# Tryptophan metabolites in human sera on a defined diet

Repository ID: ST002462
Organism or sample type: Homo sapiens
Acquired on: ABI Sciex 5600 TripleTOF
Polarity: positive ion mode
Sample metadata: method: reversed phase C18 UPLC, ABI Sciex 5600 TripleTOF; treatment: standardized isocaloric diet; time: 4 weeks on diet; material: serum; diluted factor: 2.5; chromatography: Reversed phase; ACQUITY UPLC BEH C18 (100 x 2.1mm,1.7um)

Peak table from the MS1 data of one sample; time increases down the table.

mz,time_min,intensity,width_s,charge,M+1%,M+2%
191.955,10.24,1.7e2,11,-,-,-
310.275,10.24,1.2e2,28,-,-,-
170.136,10.24,8.8e1,55,-,-,-
250.206,10.24,8.4e1,23,-,-,-
81.944,10.24,8.3e1,14,-,-,-
331.253,10.27,1.3e2,21,-,-,-
293.172,10.31,4.1e2,16,-,-,-
107.095,10.31,2.7e2,21,-,-,-
243.189,10.31,2.3e2,9,-,-,-
241.169,10.31,1.4e2,23,-,-,-
243.911,10.31,1.4e2,16,-,-,-
113.117,10.31,1.3e2,9,-,-,-
138.141,10.31,1.1e2,9,-,-,-
186.242,10.31,8.6e1,39,-,-,-
273.202,10.35,1.0e3,18,1,17,15
229.169,10.35,5.3e2,16,-,-,-
97.973,10.35,3.8e2,25,-,-,-
315.220,10.35,2.7e2,14,-,-,-
326.123,10.35,2.5e2,9,-,-,-
97.963,10.35,2.2e2,32,-,-,-
271.186,10.35,2.0e2,18,-,-,-
283.186,10.35,1.6e2,30,-,-,-
188.076,10.35,1.4e2,46,-,-,-
203.129,10.35,9.7e1,25,-,-,-
100.940,10.35,9.5e1,16,-,-,-
144.115,10.35,8.2e1,21,-,-,-
144.010,10.35,7.0e1,41,-,-,-
315.174,10.39,7.8e2,9,-,-,-
383.255,10.39,5.2e2,23,-,-,-
140.107,10.39,2.7e2,21,-,-,-
236.966,10.39,2.4e2,32,-,-,-
169.104,10.39,2.0e2,18,-,-,-
147.130,10.39,2.0e2,28,-,-,-
115.103,10.39,1.6e2,11,-,-,-
131.963,10.39,1.5e2,23,-,-,-
100.084,10.39,1.4e2,18,-,-,-
183.123,10.39,1.4e2,16,-,-,-
371.151,10.39,1.3e2,32,-,-,-
339.220,10.39,1.2e2,23,-,-,-
133.943,10.39,1.1e2,41,-,-,-
345.231,10.39,1.1e2,16,-,-,-
127.087,10.39,1.1e2,41,-,-,-
187.119,10.39,9.8e1,14,-,-,-
330.306,10.43,6.5e2,9,-,-,-
353.324,10.43,5.4e2,9,-,-,-
129.066,10.43,4.9e2,14,-,-,-
253.171,10.43,4.7e2,30,-,-,-
252.166,10.43,4.7e2,9,-,-,-
283.207,10.43,4.2e2,11,-,-,-
81.076,10.43,2.2e2,16,-,-,-
101.068,10.43,2.1e2,16,-,-,-
352.291,10.43,2.1e2,14,-,-,-
133.114,10.43,1.9e2,14,-,-,-
137.146,10.43,1.8e2,21,-,-,-
387.284,10.43,1.7e2,14,-,-,-
220.206,10.43,1.7e2,18,-,-,-
371.361,10.43,1.5e2,57,-,-,-
291.192,10.43,1.3e2,18,-,-,-
113.045,10.43,1.2e2,16,-,-,-
137.110,10.43,1.2e2,21,-,-,-
211.126,10.43,1.2e2,32,-,-,-
158.169,10.43,1.2e2,25,-,-,-
97.072,10.43,1.1e2,11,-,-,-
218.134,10.43,1.0e2,37,-,-,-
195.122,10.43,1.0e2,23,-,-,-
167.161,10.43,9.7e1,18,-,-,-
239.265,10.43,9.6e1,14,-,-,-
223.195,10.43,8.6e1,34,-,-,-
123.110,10.43,8.4e1,46,-,-,-
83.946,10.43,7.9e1,67,-,-,-
95.093,10.47,6.4e2,14,-,-,-
151.091,10.47,5.5e2,18,-,-,-
100.965,10.47,4.9e2,21,-,-,-
373.268,10.47,4.5e2,11,-,-,-
99.977,10.47,3.9e2,25,-,-,-
239.116,10.47,3.8e2,62,-,-,-
313.138,10.47,3.6e2,9,-,-,-
265.174,10.47,3.5e2,14,-,-,-
109.111,10.47,3.2e2,11,-,-,-
321.209,10.47,3.2e2,11,-,-,-
263.158,10.47,2.9e2,21,-,-,-
350.275,10.47,2.8e2,14,-,-,-
135.129,10.47,2.7e2,9,-,-,-
298.171,10.47,2.5e2,11,-,-,-
141.105,10.47,2.4e2,11,-,-,-
235.123,10.47,2.4e2,18,-,-,-
119.096,10.47,2.2e2,14,-,-,-
91.061,10.47,2.2e2,18,-,-,-
173.150,10.47,2.2e2,32,-,-,-
251.157,10.47,2.2e2,18,-,-,-
163.129,10.47,2.0e2,11,-,-,-
172.995,10.47,2.0e2,28,-,-,-
151.126,10.47,2.0e2,7,-,-,-
123.091,10.47,2.0e2,23,-,-,-
241.279,10.47,1.9e2,9,-,-,-
334.278,10.47,1.9e2,18,-,-,-
85.947,10.47,1.9e2,21,-,-,-
181.139,10.47,1.8e2,25,-,-,-
181.107,10.47,1.8e2,28,-,-,-
175.996,10.47,1.8e2,25,-,-,-
